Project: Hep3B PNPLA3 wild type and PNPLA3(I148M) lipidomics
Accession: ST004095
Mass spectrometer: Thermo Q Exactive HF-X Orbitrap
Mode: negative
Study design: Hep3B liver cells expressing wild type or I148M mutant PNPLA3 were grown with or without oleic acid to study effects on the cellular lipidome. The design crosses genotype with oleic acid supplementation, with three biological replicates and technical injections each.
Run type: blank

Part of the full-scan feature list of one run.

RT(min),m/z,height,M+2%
24.31,250.1089,2.7e4,-
24.33,593.4435,3.2e4,-
24.33,1030.8750,3.1e4,-
24.33,341.3064,3.1e4,-
24.34,362.8759,3.3e4,-
24.34,525.4519,2.7e4,-
24.34,733.5660,2.6e4,-
24.34,857.5741,2.4e4,-
24.34,539.5309,1.8e4,-
24.37,613.5664,3.4e4,-
24.37,699.6121,3.0e4,-
24.37,469.9134,2.8e4,-
24.37,376.9040,2.2e4,-
24.38,469.4264,3.7e4,-
24.38,626.5809,3.0e4,-
24.38,302.8289,3.0e4,-
24.38,367.9608,2.9e4,-
24.38,239.1286,2.6e4,-
24.38,888.9220,2.4e4,-
24.38,497.4849,2.2e4,-
24.40,627.5400,3.7e4,-
24.40,1018.8412,3.5e4,-
24.40,352.9882,2.4e4,-
24.40,589.4873,2.2e4,-
24.40,326.9746,2.1e4,-
24.41,493.4629,3.4e4,-
24.41,225.8972,2.6e4,-
24.43,233.1544,2.5e4,-
24.43,225.0074,2.0e4,-
24.44,299.2593,3.8e4,-
24.44,740.8485,3.6e4,-
24.44,705.5757,2.9e4,-
24.44,503.8821,2.1e4,-
24.46,486.0035,3.2e4,-
24.46,1044.8575,3.0e4,-
24.46,482.3361,2.9e4,-
24.46,560.4436,2.8e4,-
24.47,543.4451,3.7e4,-
24.47,386.9399,3.6e4,-
24.47,770.9606,3.3e4,-
24.47,530.3103,2.8e4,-
24.49,816.6075,3.8e4,-
24.49,655.5701,2.6e4,-
24.49,1019.8394,2.6e4,-
24.49,655.4591,2.2e4,-
24.50,521.4941,3.8e4,-
24.50,752.7209,3.7e4,-
24.50,689.4632,3.1e4,-
24.50,572.4792,2.1e4,-
24.52,275.0766,3.3e4,-
24.53,215.0047,2.9e4,-
24.53,535.5100,2.8e4,-
24.53,243.1964,1.8e4,-
24.55,567.5369,3.8e4,-
24.55,705.7137,3.7e4,-
24.55,326.9750,2.1e4,-
24.56,472.4075,3.1e4,-
24.56,730.6576,2.9e4,-
24.56,770.9610,2.7e4,-
24.56,212.9988,2.6e4,-
24.58,226.9848,3.3e4,-
24.58,384.9496,3.1e4,-
24.58,260.9162,2.9e4,-
24.58,352.9877,2.1e4,-
24.59,526.4743,3.3e4,-
24.59,243.1603,3.1e4,-
24.59,556.8803,2.5e4,-
24.61,816.5645,3.3e4,-
24.61,469.4533,2.3e4,-
24.62,312.1722,3.6e4,-
24.62,622.4781,3.4e4,-
24.62,701.6164,3.2e4,-
24.62,711.6541,3.1e4,-
24.62,451.4157,2.8e4,-
24.62,506.9821,2.4e4,-
24.63,441.3957,2.7e4,-
24.65,498.9164,2.7e4,-
24.66,390.8705,3.2e4,-
24.66,525.4908,3.0e4,-
24.66,280.8985,3.0e4,-
24.66,733.7444,3.0e4,-
24.66,598.5499,2.8e4,-
24.66,265.9508,2.3e4,-
24.68,245.9007,2.7e4,-
24.68,230.9860,2.7e4,-
24.68,572.4791,2.5e4,-
24.68,213.0554,2.1e4,-
24.68,367.9608,2.0e4,-
24.69,317.0057,2.4e4,-
24.71,207.0660,2.7e4,-
24.71,362.8761,2.6e4,-
24.71,313.2749,2.5e4,-
24.72,250.9811,2.6e4,-
24.72,376.9041,2.2e4,-
24.72,427.3795,2.1e4,-
24.72,472.0815,1.9e4,-
24.74,782.6111,3.6e4,-
24.74,215.1286,3.3e4,-
24.74,204.0411,3.2e4,-
24.74,503.8815,3.0e4,-
24.74,691.5558,2.9e4,-
24.74,233.9358,2.3e4,-
24.74,313.1652,2.2e4,-
24.75,687.4851,2.9e4,-
24.75,800.6128,2.9e4,-
24.75,229.1079,2.7e4,-
24.75,373.0496,2.1e4,-
24.75,368.9072,1.9e4,-
24.77,655.5709,2.7e4,-
24.77,1030.8760,2.4e4,-
24.78,437.4002,3.3e4,-
24.78,525.4900,2.9e4,-
24.78,512.4772,2.6e4,-
24.78,472.4076,2.4e4,-
24.80,585.3438,3.2e4,-
24.80,498.9165,2.8e4,-
24.80,215.0046,2.7e4,-
24.80,243.1237,2.2e4,-
24.80,233.1544,2.1e4,-
24.80,549.5260,2.0e4,-
24.81,686.5091,3.2e4,-
24.81,239.1287,3.0e4,-
24.81,742.9223,2.7e4,-
24.81,212.9989,2.1e4,-
24.83,796.5918,3.2e4,-
24.84,608.6075,3.0e4,-
24.84,231.9248,2.9e4,-
24.84,554.5052,2.2e4,-
24.86,1044.8574,3.4e4,-
24.86,299.9799,3.0e4,-
24.86,469.9134,2.7e4,-
24.86,623.4833,2.7e4,-
24.86,386.9396,2.2e4,-
24.87,862.5946,3.6e4,-
24.87,226.9849,2.8e4,-
24.87,421.2267,1.6e4,-
24.89,714.8447,3.7e4,-
24.89,302.8313,3.6e4,-
24.89,653.6082,3.5e4,-
24.89,401.9259,3.3e4,-
24.89,598.5496,2.8e4,-
24.89,257.1759,2.6e4,-
24.90,521.4939,3.6e4,-
24.90,290.8659,3.1e4,-
24.90,585.3437,3.0e4,-
24.91,367.9611,2.7e4,-
24.91,247.8195,1.8e4,-
24.93,627.5395,3.8e4,-
24.93,691.6976,3.4e4,-
24.93,615.5033,3.3e4,-
24.94,711.6543,3.2e4,-
24.94,636.6389,3.2e4,-
24.94,691.5562,2.9e4,-
24.96,857.5714,3.1e4,-
24.96,831.6476,3.0e4,-
24.96,845.5342,2.9e4,-
24.96,687.4859,2.7e4,-
24.96,800.6135,2.6e4,-
24.96,233.9358,2.3e4,-
24.96,599.5081,2.2e4,-
24.97,678.5476,3.5e4,-
24.99,231.9855,3.0e4,-
24.99,302.8280,2.9e4,-
24.99,297.9248,2.1e4,-
24.99,239.1288,2.1e4,-
24.99,265.9509,1.8e4,-
25.02,201.9404,3.2e4,-
25.02,333.9380,3.0e4,-
25.02,624.8688,2.6e4,-
25.02,308.9163,2.3e4,-
25.02,407.8992,2.0e4,-
25.03,475.8865,3.8e4,-
25.03,412.8521,3.8e4,-
25.03,676.8781,3.6e4,-
25.03,334.9197,2.7e4,-
25.03,824.8069,2.0e4,-
25.03,215.0922,1.7e4,-
25.05,254.9169,3.8e4,-
25.05,507.8756,3.8e4,-
25.05,540.9045,3.7e4,-
25.05,532.8663,3.7e4,-
25.05,398.8864,3.5e4,-
25.05,692.8557,3.3e4,-
25.05,503.8818,3.2e4,-
25.05,488.8924,3.1e4,-
25.05,476.9212,3.0e4,-
25.05,315.8930,2.9e4,-
25.05,218.9632,2.7e4,-
25.05,383.8808,2.4e4,-
25.05,385.9050,2.3e4,-
25.05,420.9050,2.1e4,-
25.05,339.9117,1.9e4,-
25.06,408.9339,3.8e4,-
25.06,628.8740,3.6e4,-
25.06,325.9065,3.3e4,-
25.06,712.8371,3.2e4,-
25.06,346.9675,3.1e4,-
25.06,306.9095,2.9e4,-
25.06,246.9365,2.8e4,-
25.06,210.9919,2.6e4,-
25.06,398.9122,2.3e4,-
25.06,458.8609,2.3e4,-
25.06,600.8535,2.2e4,-
25.06,382.9348,1.8e4,-
25.06,475.8086,1.7e4,-
25.08,290.9340,3.5e4,-
25.08,317.9171,2.9e4,-
25.08,376.8926,1.5e4,-
25.11,246.0927,3.2e4,-
25.13,690.8444,1.3e4,-
25.13,232.0407,1.3e4,-
25.13,241.1080,1.2e4,-
25.14,500.7847,3.8e4,-
25.14,293.8849,3.8e4,-
25.14,418.8944,2.1e4,-
25.14,502.7803,1.8e4,-
25.14,706.8226,1.7e4,-
25.14,265.8514,1.1e4,-
25.16,366.9058,3.8e4,-
25.16,498.7849,3.5e4,-
25.16,237.0803,3.4e4,-
25.16,465.7864,3.3e4,-
25.16,275.8797,3.1e4,-
25.16,535.7929,3.1e4,74
25.16,543.7814,3.0e4,-
25.16,223.9017,2.9e4,-
25.16,209.9266,2.8e4,-
25.16,656.7155,2.5e4,-
25.16,333.8951,2.2e4,-
25.16,346.8641,2.1e4,-
25.16,486.8820,2.0e4,-
25.16,507.7978,1.9e4,-
25.16,388.8759,1.9e4,-
25.16,416.8468,1.9e4,-
25.16,229.8740,1.8e4,-
25.16,554.8697,1.8e4,-
25.16,515.7865,1.7e4,-
25.16,433.8709,1.7e4,-
25.16,335.8911,1.6e4,-
25.16,509.7968,1.6e4,-
25.16,241.9134,1.6e4,-
25.16,226.9178,1.6e4,-
25.16,233.8902,1.4e4,-
25.16,217.9886,1.3e4,-
25.16,524.8500,1.2e4,-
25.16,256.8810,8.9e3,-
25.17,220.9126,2.6e4,-
25.17,204.9566,2.6e4,-
25.17,632.8173,2.3e4,-
25.17,288.9004,2.2e4,-
25.17,553.8394,1.8e4,-
25.17,240.7949,1.7e4,-
25.17,214.8926,1.5e4,-
25.17,222.9110,1.4e4,-
25.17,768.7932,1.1e4,-
25.17,460.8571,1.1e4,-
25.17,260.8693,1.0e4,-
25.19,638.8348,2.6e4,-
25.19,588.8201,2.1e4,-
25.19,242.7926,1.7e4,-
25.19,606.8183,1.6e4,-
25.19,612.8351,1.3e4,-
25.19,718.7781,1.1e4,-
25.21,656.8083,1.1e4,-
25.21,202.9180,1.0e4,-
25.23,236.7588,3.5e4,-
25.23,520.8321,2.2e4,-
25.23,204.0631,1.9e4,-
25.23,502.0268,1.7e4,-
25.23,224.9132,1.4e4,-
25.23,297.2436,7.6e3,-
25.23,504.8581,6.4e3,-
25.24,488.0000,1.9e4,-
25.24,582.8026,9.3e3,-
25.24,241.9244,8.7e3,-
25.24,302.8322,7.5e3,-
25.24,259.1188,6.5e3,-
25.24,257.7678,6.5e3,-
25.26,452.8448,2.6e4,-
25.26,476.8603,1.3e4,-
25.26,449.8473,1.2e4,-
25.26,253.7726,1.0e4,-
25.26,538.8301,7.8e3,-
25.26,252.9804,7.8e3,-
25.26,692.7785,7.3e3,-
25.27,256.9551,3.3e4,-
25.27,203.9363,2.3e4,-
25.27,650.7907,1.7e4,-
25.27,248.8494,9.4e3,-
25.27,408.8729,9.2e3,-
25.27,262.9762,9.0e3,-
25.27,285.1709,7.0e3,-
25.27,258.8784,6.8e3,-
25.27,260.9930,6.7e3,-
25.29,230.9557,3.3e4,-
25.29,585.3435,7.9e3,-
25.29,273.0984,7.6e3,-
25.31,700.8053,1.5e4,-
25.31,504.0236,8.8e3,-
25.31,680.8232,7.7e3,-
25.32,544.8476,1.3e4,-
25.34,246.8523,8.9e3,-
25.36,306.9377,1.0e4,-
25.36,280.9385,6.7e3,-
25.36,219.9838,6.5e3,-
25.36,272.8610,6.4e3,-
25.39,226.9700,1.5e4,-
25.39,414.8898,8.4e3,-
25.42,488.9932,7.6e3,-
25.48,222.8989,1.6e4,-
25.58,315.1816,6.9e3,-
25.66,214.4382,1.1e4,-
25.79,245.1394,6.8e3,-
26.09,352.8540,2.1e4,-
26.09,348.8595,1.9e4,-
26.09,469.7812,1.7e4,-
26.09,539.7881,1.7e4,-
26.09,511.7926,1.7e4,-
26.09,660.7098,1.2e4,-
26.09,535.7936,7.9e3,-
26.10,327.2178,7.1e3,-
26.12,214.4405,1.1e4,-
26.14,333.0955,6.6e3,-
26.17,628.8758,6.5e3,-
26.19,255.1603,6.7e3,-
26.19,680.8229,6.4e3,-
26.22,299.2229,6.6e3,-
26.56,295.2280,6.7e3,-
26.60,273.0984,7.2e3,-
26.64,214.4447,1.2e4,-
26.65,259.1552,7.3e3,-
26.67,488.9938,7.1e3,-
26.72,348.9542,7.8e3,-
26.89,209.1181,6.6e3,-
26.90,301.2022,7.1e3,-
26.95,712.8399,7.4e3,-
26.97,464.8788,6.4e3,-
27.07,214.4499,1.2e4,-
27.07,252.9806,7.0e3,-
27.15,624.8698,8.7e3,-
27.18,602.8761,6.8e3,-
27.23,464.8787,6.6e3,-
27.35,638.8347,6.6e3,-
27.48,718.8562,6.6e3,-
27.55,214.4539,1.2e4,-
27.63,237.9303,6.9e3,-
27.94,250.9649,6.6e3,-
27.98,232.0073,6.5e3,-
27.99,214.4587,1.3e4,-
28.33,214.4639,1.2e4,-
28.36,252.9806,7.4e3,-
28.66,638.8344,6.5e3,-
28.74,255.7703,6.4e3,-
28.79,214.4677,1.2e4,-
28.84,594.8369,7.5e3,-
28.91,464.8787,6.4e3,-
